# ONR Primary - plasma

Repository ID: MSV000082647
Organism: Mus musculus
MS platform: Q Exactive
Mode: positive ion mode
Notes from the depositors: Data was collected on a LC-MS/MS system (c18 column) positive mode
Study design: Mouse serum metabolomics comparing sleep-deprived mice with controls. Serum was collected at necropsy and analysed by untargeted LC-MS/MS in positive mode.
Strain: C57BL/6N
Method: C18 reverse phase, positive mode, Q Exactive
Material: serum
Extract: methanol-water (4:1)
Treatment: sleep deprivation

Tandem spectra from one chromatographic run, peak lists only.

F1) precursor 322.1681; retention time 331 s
81.0700/5
95.0852/4
281.1419/30
299.1189/4
299.1524/100
300.1561/5
305.2482/8
317.1633/18
322.1685/28

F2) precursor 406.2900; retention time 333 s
60.0017/4
76.0395/4
141.0855/5
213.0901/5
342.2501/4
406.2926/100

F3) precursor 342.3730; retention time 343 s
69.0702/3
81.0702/5
84.9599/6
95.0852/5
144.1019/5
285.0042/3
287.8969/3
300.2990/2
301.1695/3
319.1784/4
342.3728/100

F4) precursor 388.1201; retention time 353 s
95.0857/17
99.8537/18
144.9572/23
201.0361/100
291.0306/42
301.0883/71
347.2210/21
365.1055/22

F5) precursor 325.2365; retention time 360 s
55.0548/9
57.0704/24
67.0546/32
69.0702/34
71.0858/28
79.0541/9
81.0700/62
83.0492/7
83.0856/37
84.9595/6
93.0699/30
95.0855/58
97.0648/8
97.1011/42
105.0700/9
107.0854/24
109.1013/39
111.0441/31
111.1168/9
119.0853/9
121.1011/38
123.1169/20
131.0853/6
133.1015/20
135.1168/20
137.0592/6
137.1326/10
147.1173/6
165.1277/6
257.1904/6
275.2007/8
293.2125/7
307.2271/42
307.2599/7
309.2753/7
325.2353/100

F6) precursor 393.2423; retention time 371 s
69.0703/4
81.0699/4
83.0492/5
93.0699/3
114.0468/3
123.0440/6
155.0099/3
237.0671/3
293.1781/50
311.1323/4
311.1887/100
312.1927/7
329.1403/11
329.1996/91
329.2345/4
330.2049/14
334.2060/17
347.2118/16
352.1548/4
352.2169/36
375.2910/7
393.2455/44

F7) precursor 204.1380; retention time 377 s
72.9374/6
113.9636/92
121.9577/10
127.9789/3
131.9741/28
139.9819/3
154.9901/26
189.1145/3
204.1382/100

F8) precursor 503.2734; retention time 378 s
467.2974/100
468.3029/14
503.2732/11

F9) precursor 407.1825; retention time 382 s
273.1096/1
294.1678/1
323.1293/1
325.1449/9
343.1564/10
366.1718/5
384.1621/1
407.1827/100

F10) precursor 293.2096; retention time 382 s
57.0703/11
67.0545/30
69.0702/9
71.0857/10
79.0544/11
81.0700/52
83.0855/13
84.9597/11
91.0541/8
93.0700/18
95.0493/18
95.0855/46
97.0649/10
107.0856/19
109.0647/9
109.1011/22
119.0856/10
121.1012/11
123.0802/12
123.1167/10
131.0849/9
133.1013/11
135.0803/9
135.1165/5
137.1321/8
145.1012/10
147.1163/10
149.0959/10
151.1114/9
163.1115/10
173.1322/10
229.1956/11
235.1689/13
247.2051/10
275.1998/29
293.2090/100

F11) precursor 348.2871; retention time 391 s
67.0547/1
69.0703/1
71.0857/1
79.0542/2
81.0701/3
93.0700/2
95.0486/1
95.0854/2
119.0855/1
121.1013/2
123.1165/2
135.1162/2
182.1156/1
220.2210/1
291.2286/1
298.2071/1
307.2234/1
309.6737/1
325.7387/1
331.2627/1
338.3937/1
348.2878/100

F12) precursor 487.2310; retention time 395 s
69.8844/3
71.0858/3
141.9333/3
142.9387/12
146.1429/3
192.8085/4
207.1348/4
280.2625/4
367.2802/4
401.1671/18
419.1785/6
487.2311/100

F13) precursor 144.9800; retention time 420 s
62.9294/22
103.9555/14
121.9661/100
144.9821/19

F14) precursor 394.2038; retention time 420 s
57.0703/4
81.0700/4
95.0858/4
151.1111/3
333.1494/3
351.1608/18
353.1772/98
353.2675/3
354.1797/12
359.2955/3
369.1699/4
371.1882/100
372.1915/12
377.3027/3
392.1908/3
394.2036/57

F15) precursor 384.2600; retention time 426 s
81.0700/5
83.0858/5
343.2220/24
344.1437/4
348.2875/100
349.2366/5
349.2922/12
361.2321/6
384.2628/6

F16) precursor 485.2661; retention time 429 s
59.0496/3
73.0293/3
119.0857/5
119.0938/3
442.6701/3
449.2878/100
450.2881/5
485.2670/6

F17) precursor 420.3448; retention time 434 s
71.0858/5
72.0122/4
79.0540/4
81.0697/5
81.9542/3
95.0857/5
151.1113/5
317.7372/4
321.2094/24
337.2051/100
338.2090/78
339.2202/41
355.2155/87
356.2188/64
357.2254/9
378.2325/34
379.2358/32
380.2455/4
420.3493/49

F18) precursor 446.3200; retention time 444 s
320.2557/100
321.2597/12
446.3238/54

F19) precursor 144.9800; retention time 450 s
62.9294/22
103.9555/18
121.9661/100
144.9821/16

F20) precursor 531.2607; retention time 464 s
57.0704/3
67.9684/3
159.0104/3
194.8826/3
319.1072/9
375.1714/13
376.1739/5
431.2370/6
444.0998/3
454.0990/3
500.3903/3
531.2612/100

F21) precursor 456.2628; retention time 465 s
112.9911/3
131.0016/3
295.1935/25
313.2045/100
314.2079/9
331.2155/29
336.2207/23
354.2313/7
369.2313/15
410.2576/4
415.2368/26

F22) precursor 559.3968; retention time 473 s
69.0703/3
95.0853/3
111.0442/4
337.2348/100
338.2375/10
339.2503/10
519.2599/14
559.3954/36

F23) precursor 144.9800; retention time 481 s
62.9295/23
103.9555/22
121.9661/100
144.9821/14

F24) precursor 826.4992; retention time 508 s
59.0496/3
62.9821/4
88.9974/35
162.9067/11
329.2423/100
330.2462/8
429.1660/4
432.1915/21
446.1684/9
450.2033/5
473.2156/3
476.2173/4
826.4977/20

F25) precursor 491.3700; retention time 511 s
57.0701/4
153.8317/3
203.1394/4
211.1301/20
237.1405/4
278.3205/4
338.9402/4
491.3636/100

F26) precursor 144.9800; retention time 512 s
62.9294/24
103.9555/24
121.9660/100
144.9820/15

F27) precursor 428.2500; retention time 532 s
103.9557/8
121.9661/100
144.9820/81
162.9692/14
194.9588/3
205.0292/14
219.0441/10
233.0610/5
287.1794/11

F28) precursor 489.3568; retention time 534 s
67.0545/51
69.0702/21
79.0544/30
81.0700/93
83.0493/10
83.0857/26
91.0542/29
93.0700/70
95.0488/9
95.0854/75
97.0648/17
105.0700/30
107.0490/20
107.0856/41
109.1012/39
119.0859/32
121.1010/55
123.1170/26
131.0855/26
133.1010/35
135.1168/44
145.1011/51
147.1166/34
149.1323/19
157.1012/21
159.1168/21
163.1116/53
173.1323/22
175.1121/10
211.1331/26
227.1270/33
435.3271/9
453.3375/27
471.3458/72
471.4108/9
489.3502/100

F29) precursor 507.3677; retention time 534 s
67.0545/62
69.0702/24
79.0543/37
81.0700/96
83.0493/8
83.0854/22
91.0543/13
93.0698/65
95.0856/90
97.1012/11
105.0698/28
107.0489/26
107.0856/42
109.1010/36
119.0855/41
121.1012/77
123.1168/24
131.0856/10
133.1014/30
135.1166/70
137.1325/11
139.0755/10
139.1115/9
145.1007/65
147.1168/36
149.0965/14
161.1323/9
163.1116/100
191.1060/11
209.1165/9
211.1330/39
227.1279/100
447.3463/8
471.3466/37
489.3568/41
507.3605/56

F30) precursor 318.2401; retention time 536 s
74.9869/4
77.8830/5
138.8664/5
201.0923/5
253.8619/7
271.8739/6
276.8774/9
279.0715/5
295.0894/12
318.2408/100

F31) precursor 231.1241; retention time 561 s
57.8885/5
67.8952/4
89.1160/5
107.0602/11
148.0761/8
148.0866/57
149.0711/10
149.0824/23
172.0869/7
173.0832/6
174.1281/8
189.1137/29
190.0972/36
231.1220/100

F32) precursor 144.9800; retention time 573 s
62.9294/23
103.9555/17
121.9661/100
144.9821/18

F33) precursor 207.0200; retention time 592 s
115.9641/100
116.9724/4
129.9797/3
133.9746/21
156.9907/20
165.9909/6
184.0015/8
207.0175/5

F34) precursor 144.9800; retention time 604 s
62.9294/23
103.9555/14
121.9661/100
144.9821/25

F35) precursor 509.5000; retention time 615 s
103.1325/3
226.2168/5
253.2623/28
254.2475/100
255.2503/5
271.2737/24
281.2944/31
282.2784/98
283.2824/6
299.3048/12
310.3091/7
431.3899/4

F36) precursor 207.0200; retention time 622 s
115.9640/100
116.9724/4
133.9745/21
156.9906/20
165.9907/7
184.0013/9
207.0174/6

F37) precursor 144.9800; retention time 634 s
62.9294/22
103.9555/14
121.9661/100
144.9821/22

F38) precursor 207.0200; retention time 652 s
115.9640/100
116.9724/4
133.9745/21
156.9906/22
165.9908/7
184.0014/9
207.0175/5

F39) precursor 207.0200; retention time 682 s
115.9640/100
116.9724/5
133.9745/20
156.9906/20
165.9908/6
184.0013/8
207.0174/5

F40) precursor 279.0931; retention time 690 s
115.9642/12
117.9590/11
118.0507/6
158.9852/6
193.1894/6
219.0574/27
238.0133/9
279.0929/100
